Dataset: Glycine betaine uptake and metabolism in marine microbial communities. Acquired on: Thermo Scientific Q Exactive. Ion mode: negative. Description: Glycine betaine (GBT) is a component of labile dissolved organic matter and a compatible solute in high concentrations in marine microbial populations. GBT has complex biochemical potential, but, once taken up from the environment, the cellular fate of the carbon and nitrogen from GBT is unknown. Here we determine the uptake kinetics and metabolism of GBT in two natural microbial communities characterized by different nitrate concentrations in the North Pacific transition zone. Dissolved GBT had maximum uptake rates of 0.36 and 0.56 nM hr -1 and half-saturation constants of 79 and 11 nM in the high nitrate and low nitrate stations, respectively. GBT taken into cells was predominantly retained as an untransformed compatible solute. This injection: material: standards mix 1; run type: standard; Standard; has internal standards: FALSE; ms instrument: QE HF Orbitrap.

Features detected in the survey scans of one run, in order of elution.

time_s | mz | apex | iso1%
370 | 143.0705 | 8.8e4 | -
371 | 294.9038 | 6.4e5 | -
371 | 60.8696 | 5.7e5 | -
371 | 158.0075 | 1.8e5 | -
371 | 226.0544 | 1.3e5 | -
372 | 61.0269 | 3.1e5 | -
373 | 334.8968 | 4.6e5 | -
374 | 60.9671 | 2.9e5 | -
375 | 60.9750 | 1.3e5 | -
375 | 140.9646 | 1.2e5 | -
376 | 400.8683 | 4.2e5 | -
376 | 228.0396 | 2.2e5 | -
377 | 506.8327 | 2.0e5 | -
377 | 268.9246 | 1.4e5 | -
377 | 154.0866 | 1.2e5 | -
378 | 136.0507 | 4.9e5 | -
378 | 82.0287 | 4.9e5 | -
378 | 148.0508 | 4.4e5 | -
378 | 130.0401 | 3.7e5 | -
378 | 186.0781 | 3.6e5 | -
378 | 121.0509 | 3.5e5 | -
378 | 81.0446 | 3.4e5 | -
378 | 159.0668 | 3.2e5 | -
378 | 138.0664 | 2.5e5 | -
378 | 95.0239 | 2.5e5 | -
378 | 145.9828 | 1.1e5 | -
379 | 150.0665 | 3.0e5 | -
379 | 246.9300 | 1.5e5 | -
379 | 129.0547 | 8.8e4 | -
380 | 105.0447 | 3.4e5 | -
380 | 215.0740 | 1.5e5 | -
381 | 210.0592 | 1.4e5 | -
382 | 145.0511 | 6.3e5 | -
382 | 120.0557 | 5.7e5 | -
382 | 118.0400 | 5.1e5 | -
382 | 107.0434 | 3.7e5 | -
382 | 134.0351 | 3.7e5 | -
382 | 123.0554 | 3.3e5 | -
382 | 131.0354 | 3.2e5 | -
382 | 157.0512 | 2.8e5 | -
